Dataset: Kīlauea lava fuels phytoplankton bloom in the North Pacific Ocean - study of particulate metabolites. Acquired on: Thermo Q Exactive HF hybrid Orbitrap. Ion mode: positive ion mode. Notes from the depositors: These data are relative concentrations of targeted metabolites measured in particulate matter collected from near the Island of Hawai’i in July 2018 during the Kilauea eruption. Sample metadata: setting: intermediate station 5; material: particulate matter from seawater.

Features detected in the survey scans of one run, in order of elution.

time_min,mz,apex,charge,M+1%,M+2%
1.42,359.1814,2.3e5,1,17,-
1.42,226.0386,4.2e4,-,-,-
1.42,311.1239,1.7e5,-,-,-
1.42,279.1642,1.5e5,-,-,-
1.42,160.0226,6.1e4,-,-,-
1.42,159.9648,5.8e4,-,-,-
1.42,166.0863,5.7e4,-,-,-
1.42,200.0544,4.3e4,-,-,-
1.42,174.9765,3.8e4,-,-,-
1.43,178.0724,3.9e5,-,-,-
1.43,217.9539,4.5e4,-,-,-
1.43,382.8373,3.9e4,-,-,-
1.43,129.0548,3.8e4,-,-,-
1.43,154.9669,3.4e4,-,-,-
1.43,250.8039,3.3e4,-,-,-
1.44,153.1023,4.3e5,1,9,-
1.44,256.0928,5.4e4,-,-,-
1.44,200.9912,5.2e4,-,-,-
1.44,110.5220,1.4e5,-,-,-
1.44,124.0871,9.8e4,-,-,-
1.45,105.0373,1.6e5,-,-,-
1.45,332.2181,4.2e4,-,-,-
1.45,113.0171,4.0e4,-,-,-
1.45,113.0359,3.8e4,-,-,-
1.45,130.0653,3.7e4,-,-,-
1.46,247.1666,3.4e5,1,15,-
1.46,180.5746,8.3e4,-,-,-
1.46,137.0598,6.3e4,-,-,-
1.46,111.5222,4.0e4,-,-,-
1.46,154.9803,3.7e4,-,-,-
1.46,140.1434,3.5e4,-,-,-
1.46,159.5597,3.5e4,-,-,-
1.46,173.9589,4.3e4,-,-,-
1.47,246.0366,3.4e5,-,-,-
1.47,225.1233,1.2e5,-,-,-
1.47,183.9884,6.1e4,-,-,-
1.47,206.1037,5.6e4,-,-,-
1.47,103.0323,3.7e4,-,-,-
1.47,230.0594,2.2e5,-,-,-
1.47,157.0859,9.3e4,-,-,-
1.47,114.4977,4.6e4,-,-,-
1.47,331.0727,4.2e4,-,-,-
1.48,160.0227,7.1e4,-,-,-
1.48,264.0470,3.6e4,-,-,-
1.48,143.0274,3.3e4,-,-,-
1.48,94.5460,2.7e5,-,-,-
1.49,241.1183,2.4e5,-,-,-
1.49,403.1211,6.6e4,-,-,-
1.49,177.1252,6.0e4,-,-,-
1.49,646.1618,5.7e4,-,-,-
1.49,183.0364,4.2e4,-,-,-
1.49,180.8944,3.7e4,-,-,-
1.49,173.9582,3.7e4,-,-,-
1.49,181.0837,3.3e4,-,-,-
1.49,229.1548,2.0e5,-,-,-
1.49,214.0639,5.1e4,-,-,-
1.49,176.9275,3.7e4,-,-,-
1.50,110.5220,1.8e5,-,-,-
1.50,99.0141,7.4e4,-,-,-
1.50,170.0812,6.3e4,-,-,-
1.50,172.9963,4.4e4,-,-,-
1.50,94.5472,1.7e5,-,-,-
1.50,137.0267,6.3e4,-,-,-
1.50,200.9908,5.6e4,-,-,-
1.50,157.0472,3.5e4,-,-,-
1.50,186.1853,3.4e4,-,-,-
1.50,263.9260,3.4e4,-,-,-
1.51,160.0223,6.3e4,-,-,-
1.51,98.0140,3.9e4,-,-,-
1.52,224.1142,3.7e4,-,-,-
1.52,181.1273,2.7e5,-,-,-
1.52,253.1183,1.3e5,-,-,-
1.52,99.0140,7.5e4,-,-,-
1.52,111.5221,5.1e4,-,-,-
1.52,164.1008,5.0e4,-,-,-
1.53,248.1315,4.1e5,1,13,-
1.53,127.0391,7.7e4,-,-,-
1.53,148.5225,6.3e4,-,-,-
1.53,169.1273,6.2e4,-,-,-
1.53,138.0883,5.6e4,-,-,-
1.53,177.0546,1.7e5,-,-,-
1.53,286.1279,1.4e5,-,-,-
1.53,169.5637,4.6e4,-,-,-
1.53,168.1211,3.9e4,-,-,-
1.53,137.0820,3.4e4,-,-,-
1.53,172.1525,3.3e4,-,-,-
1.53,189.0596,3.3e4,-,-,-
1.54,279.1340,4.5e4,-,-,-
1.54,140.5337,4.1e4,-,-,-
1.54,133.9681,1.2e5,-,-,-
1.54,234.9471,6.6e4,-,-,-
1.54,185.1173,4.1e4,-,-,-
1.54,100.0333,3.5e4,-,-,-
1.54,113.0170,3.5e4,-,-,-
1.55,283.0870,1.5e5,-,-,-
1.55,108.5179,4.6e4,-,-,-
1.55,212.0777,6.5e4,-,-,-
1.55,114.9673,5.7e4,-,-,-
1.55,151.0614,4.2e4,-,-,-
1.55,172.9960,3.8e4,-,-,-
1.55,107.9508,3.7e4,-,-,-
1.56,223.1077,1.4e5,-,-,-
1.56,194.0674,1.4e5,-,-,-
1.56,120.0810,5.5e4,-,-,-
1.56,173.9589,3.8e4,-,-,-
1.56,171.0992,4.3e5,1,9,-
1.56,149.1173,5.1e4,-,-,-
1.56,97.0289,3.9e4,-,-,-
1.57,99.0140,7.6e4,-,-,-
1.57,280.1292,5.8e4,-,-,-
1.57,233.8717,3.6e4,-,-,-
1.57,319.0537,3.4e4,-,-,-
1.58,110.5220,1.6e5,-,-,-
1.59,99.0140,6.8e4,-,-,-
1.59,200.9910,5.4e4,-,-,-
1.59,154.9669,3.8e4,-,-,-
1.59,141.9835,9.7e4,-,-,-
1.59,180.5747,8.1e4,-,-,-
1.59,103.0323,4.4e4,-,-,-
1.59,98.0140,3.6e4,-,-,-
1.59,140.9958,3.5e4,-,-,-
1.60,234.0985,3.9e4,-,-,-
1.60,245.0955,3.6e4,-,-,-
1.60,163.0424,2.3e5,-,-,-
1.60,172.9962,4.4e4,-,-,-
1.61,191.9561,6.6e4,-,-,-
1.61,179.0637,3.9e4,-,-,-
1.61,382.8372,3.3e4,-,-,-
1.61,101.0965,3.3e4,-,-,-
1.61,208.1194,2.0e5,-,-,-
1.61,111.5219,4.9e4,-,-,-
1.61,113.0171,3.6e4,-,-,-
1.61,208.5750,3.4e4,-,-,-
1.62,180.5747,7.1e4,-,-,-
1.62,107.0495,3.4e4,-,-,-
1.62,300.2017,5.1e5,1,13,-
1.62,99.5127,2.6e5,-,-,-
1.62,225.1233,2.3e5,-,-,-
1.62,153.0546,5.5e4,-,-,-
1.62,137.0962,4.9e4,-,-,-
1.62,152.0707,4.0e4,-,-,-
1.63,194.0673,5.5e5,-,-,-
1.63,283.1752,2.9e5,-,-,-
1.63,305.1571,2.7e5,1,14,-
1.63,231.1704,1.8e5,-,-,-
1.63,182.1176,7.7e4,-,-,-
1.63,183.9885,7.1e4,-,-,-
1.63,265.1158,5.3e4,-,-,-
1.63,127.0504,3.6e4,-,-,-
1.63,135.9702,3.5e4,-,-,-
1.64,189.9591,1.7e5,-,-,-
1.64,298.1108,1.2e5,-,-,-
1.64,328.2330,8.9e4,-,-,-
1.64,173.9594,3.9e4,-,-,-
1.64,141.0544,3.5e4,-,-,-
1.64,128.9509,5.5e5,-,-,-
1.64,100.5104,1.1e5,-,-,-
1.64,107.9508,3.7e4,-,-,-
1.65,135.1169,4.4e4,-,-,-
1.65,293.8550,3.4e4,-,-,-
1.66,237.1234,1.2e5,-,-,-
1.66,99.0141,8.6e4,-,-,-
1.66,161.9696,3.4e4,-,-,-
1.66,139.9879,2.9e5,-,-,-
1.66,115.9644,2.4e5,-,-,-
1.66,97.5148,7.9e4,-,-,-
1.66,208.1333,3.8e4,-,-,-
1.66,95.5460,3.8e4,-,-,-
1.66,297.8975,3.8e4,-,-,-
1.67,131.9744,8.4e5,-,-,-
1.67,294.1448,1.2e5,-,-,-
1.67,319.1364,5.8e4,-,-,-
1.67,172.9961,3.7e4,-,-,-
1.67,315.1916,3.5e4,-,-,-
1.67,158.1540,3.2e4,-,-,-
1.67,214.0638,5.3e4,-,-,-
1.67,128.0708,3.8e4,-,-,-
1.68,186.9563,4.9e5,-,-,-
1.68,130.9665,3.1e5,-,-,-
1.68,314.1809,8.2e4,-,-,-
1.68,211.0617,5.2e4,-,-,-
1.68,267.1340,7.2e4,-,-,-
1.68,343.1864,4.6e4,-,-,-
1.68,173.9579,3.7e4,-,-,-
1.68,113.0359,3.6e4,-,-,-
1.69,102.0918,7.4e5,1,6,-
1.69,302.1962,1.7e5,-,-,-
1.69,160.0227,6.6e4,-,-,-
1.70,184.9856,1.7e5,-,-,-
1.70,556.1557,4.5e4,-,-,-
1.70,196.1153,6.9e4,-,-,-
1.71,192.1384,3.4e4,-,-,-
1.71,167.9820,3.3e4,-,-,-
1.71,331.9158,3.3e4,-,-,-
1.71,111.0206,5.6e5,-,-,-
1.71,196.1161,1.3e5,-,-,-
1.71,160.0228,6.4e4,-,-,-
1.71,150.0884,5.5e4,-,-,-
1.71,362.1447,4.4e4,-,-,-
1.71,137.0820,4.1e4,-,-,-
1.72,195.1098,2.5e5,-,-,-
1.72,94.5462,2.2e5,-,-,-
1.72,99.0141,9.8e4,-,-,-
1.72,169.9977,7.3e4,-,-,-
1.72,117.9598,9.2e4,-,-,-
1.72,136.0758,8.7e4,-,-,-
1.72,98.0140,4.3e4,-,-,-
1.73,210.0584,4.0e5,-,-,-
1.73,176.9521,4.3e4,-,-,-
1.73,258.1702,3.6e4,-,-,-
1.73,315.1187,8.8e4,-,-,-
1.74,173.9587,4.4e4,-,-,-
1.74,176.9274,3.6e4,-,-,-
1.75,126.9556,4.6e4,-,-,-
1.75,172.9963,3.8e4,-,-,-
1.75,146.9614,1.4e5,-,-,-
1.75,141.9836,9.0e4,-,-,-
1.75,123.0555,3.5e4,-,-,-
1.75,114.4977,3.4e4,-,-,-
1.76,303.8838,1.8e5,-,-,-
1.76,281.1497,8.2e4,-,-,-
1.76,114.0737,6.6e5,-,-,-
1.76,115.0757,1.7e5,-,-,-
1.76,193.1436,4.3e4,-,-,-
1.76,90.5075,3.7e4,-,-,-
1.76,167.0696,3.3e4,-,-,-
1.77,215.1254,2.3e5,-,-,-
1.77,222.6048,4.0e4,-,-,-
1.77,189.0597,3.6e4,-,-,-
1.77,141.9835,8.2e4,-,-,-
1.78,234.0986,4.3e4,-,-,-
1.78,295.1289,1.5e5,1,17,-
1.80,105.0703,3.5e4,-,-,-
1.81,94.5463,2.0e5,-,-,-
1.81,130.1592,7.4e4,-,-,-
1.81,180.5737,4.3e4,-,-,-
1.81,126.0055,3.6e4,-,-,-
1.81,455.2390,3.9e4,-,-,-
1.82,228.1231,9.6e4,-,-,-
1.82,343.1864,4.8e4,-,-,-
1.84,182.1176,6.0e4,-,-,-
1.84,111.5217,5.1e4,-,-,-
1.84,285.1558,1.7e5,-,-,-
1.84,225.1233,1.6e5,-,-,-
1.84,307.1377,7.6e4,-,-,-
1.86,222.6030,5.5e4,-,-,-
1.86,141.9835,9.9e4,-,-,-
1.86,103.0323,3.6e4,-,-,-
1.87,216.9396,3.3e4,-,-,-
1.87,214.9005,4.3e4,-,-,-
1.87,195.1017,4.0e4,-,-,-
1.87,194.0097,3.3e4,-,-,-
1.88,385.1104,4.6e5,1,12,-
1.88,407.0924,1.6e5,-,-,-
1.88,108.0578,7.8e4,-,-,-
1.88,166.9908,5.2e4,-,-,-
1.88,172.9959,3.9e4,-,-,-
1.88,173.9596,3.7e4,-,-,-
1.88,259.0999,4.6e5,1,17,-
1.88,160.0228,7.3e4,-,-,-
1.88,193.0629,3.3e4,-,-,-
1.89,197.0808,1.4e5,-,-,-
1.89,317.0911,3.8e4,-,-,-
1.89,165.0458,3.6e4,-,-,-
1.89,275.8889,1.1e5,-,-,-
1.89,141.9835,1.0e5,-,-,-
1.89,99.0141,8.9e4,-,-,-
1.89,200.9913,6.0e4,-,-,-
1.89,159.5597,3.3e4,-,-,-
1.90,94.5462,1.7e5,-,-,-
1.90,193.0132,5.4e4,-,-,-
1.90,319.0537,4.3e4,-,-,-
1.90,158.1540,3.4e4,-,-,-
1.91,183.9885,8.1e4,-,-,-
1.91,173.9575,3.3e4,-,-,-
1.91,215.9833,3.2e4,-,-,-
1.92,184.9610,4.3e4,-,-,-
1.92,401.2507,3.5e4,-,-,-
1.92,216.0963,1.8e5,-,-,-
1.93,111.5221,5.5e4,-,-,-
1.93,223.0635,3.6e4,-,-,-
1.93,162.1108,3.6e4,-,-,-
1.94,192.0928,1.3e5,-,-,-
1.94,209.1194,1.1e5,-,-,-
1.94,144.0808,8.4e4,-,-,-
1.94,222.6034,5.6e4,-,-,-
1.94,230.0981,5.2e4,-,-,-
1.94,131.5336,4.9e4,-,-,-
1.94,147.0664,4.9e4,-,-,-
1.94,244.9580,4.1e4,-,-,-
1.94,246.9552,4.0e4,-,-,-
1.94,119.0717,3.4e4,-,-,-
1.94,227.0792,1.1e5,-,-,-
1.94,159.0917,6.6e4,-,-,-
1.94,173.9585,3.8e4,-,-,-
1.94,289.0497,3.4e4,-,-,-
1.95,146.0601,1.1e5,-,-,-
1.95,180.5748,8.3e4,-,-,-
1.95,130.0653,6.4e4,-,-,-
1.95,132.0809,4.6e4,-,-,-
1.95,172.9955,4.4e4,-,-,-
1.97,125.9644,6.2e4,-,-,-
1.97,129.0548,3.3e4,-,-,-
1.98,167.0339,3.7e4,-,-,-
1.98,180.5747,5.8e4,-,-,-
1.98,293.8550,3.4e4,-,-,-
1.98,109.0421,3.3e4,-,-,-
1.99,238.0674,3.3e4,-,-,-
1.99,133.9747,7.0e4,-,-,-
1.99,165.0458,3.4e4,-,-,-
1.99,137.9982,3.3e4,-,-,-
2.00,141.9836,8.1e4,-,-,-
2.00,193.0133,6.5e4,-,-,-
2.00,246.1702,4.8e4,-,-,-
2.01,110.5220,1.9e5,-,-,-
2.01,98.0141,4.0e4,-,-,-
2.01,245.0956,3.9e4,-,-,-
2.03,165.0911,5.3e4,-,-,-
2.03,170.0467,4.0e4,-,-,-
2.04,213.2832,4.9e4,-,-,-
2.05,214.9005,4.8e4,-,-,-
2.05,210.9978,3.3e4,-,-,-
2.05,167.0339,5.6e4,-,-,-
2.05,189.0160,3.4e4,-,-,-
2.06,168.0958,4.7e4,-,-,-
2.06,329.0399,3.3e4,-,-,-
2.06,141.9834,8.1e4,-,-,-
2.06,111.5222,5.3e4,-,-,-
2.06,150.0852,4.9e4,-,-,-
2.06,141.0545,3.4e4,-,-,-
2.07,126.9722,1.4e5,-,-,-
2.07,160.0229,7.9e4,-,-,-
2.07,113.0171,4.5e4,-,-,-
2.07,114.4977,3.3e4,-,-,-
2.08,372.2595,6.0e4,-,-,-
2.09,171.1016,5.2e4,-,-,-
2.09,327.2014,1.1e5,-,-,-
2.10,344.2281,4.7e5,1,15,-
2.10,349.1835,9.3e4,-,-,-
2.10,279.1642,3.4e4,-,-,-
2.11,141.9835,8.5e4,-,-,-
2.11,200.9912,6.4e4,-,-,-
2.12,298.0969,5.6e5,1,11,-
2.12,253.1911,5.3e5,1,12,-
2.12,314.0918,4.1e5,1,16,-
2.12,169.0859,5.8e4,-,-,-
2.12,90.5075,3.5e4,-,-,-
2.13,91.0548,2.3e5,-,-,-
2.15,99.0142,8.5e4,-,-,-
2.16,141.9835,8.4e4,-,-,-
2.16,172.9963,4.7e4,-,-,-
2.16,180.5744,4.5e4,-,-,-
2.16,245.1862,3.3e4,-,-,-
2.16,176.9719,5.6e5,-,-,-
2.16,200.9724,1.7e5,-,-,-
2.16,282.1159,1.6e5,1,19,-
2.16,172.9774,8.3e4,-,-,-
2.16,112.9671,7.3e4,-,-,-
2.16,204.0882,5.5e4,-,-,-
2.16,154.0362,3.9e4,-,-,-
2.17,94.5463,1.9e5,-,-,-
2.17,358.2074,7.3e4,-,-,-
2.17,124.0697,3.5e4,-,-,-
2.17,108.5179,4.5e4,-,-,-
2.18,111.5219,4.4e4,-,-,-
2.19,222.6043,5.1e4,-,-,-
2.19,151.9786,3.9e4,-,-,-
2.19,114.4977,3.4e4,-,-,-
2.20,227.1754,5.3e4,-,-,-
2.20,186.9810,6.9e4,-,-,-
2.20,149.9561,3.7e4,-,-,-
2.21,94.5462,1.5e5,-,-,-
2.21,111.0206,5.5e5,-,-,-
2.22,222.6052,3.5e4,-,-,-
2.22,111.5222,4.0e4,-,-,-
2.23,341.1088,3.9e4,-,-,-
2.23,217.0973,3.3e4,-,-,-
2.24,265.1548,3.5e4,-,-,-
2.24,137.9983,3.3e4,-,-,-
2.27,172.9956,3.6e4,-,-,-
2.27,141.9836,7.9e4,-,-,-
2.29,103.0323,4.7e4,-,-,-
2.29,121.0276,3.4e4,-,-,-
2.30,111.5220,4.5e4,-,-,-
2.30,148.1121,5.6e4,-,-,-
2.30,228.2323,4.2e4,-,-,-
2.30,198.1854,3.3e4,-,-,-
2.31,176.5538,4.6e5,-,-,-
2.31,215.0895,3.1e5,-,-,-
2.31,188.5634,1.6e5,-,-,-
2.31,180.9898,8.7e4,-,-,-
2.31,183.9886,7.7e4,-,-,-
2.31,228.1052,6.7e4,-,-,-
2.31,293.9994,6.6e4,-,-,-
2.31,274.1219,3.9e4,-,-,-
2.31,231.1162,7.0e5,1,10,-
2.31,259.1476,4.8e5,1,13,-
2.31,339.0687,2.8e5,1,13,-
2.31,279.1592,1.1e5,-,-,-
2.31,354.0332,9.9e4,-,-,-
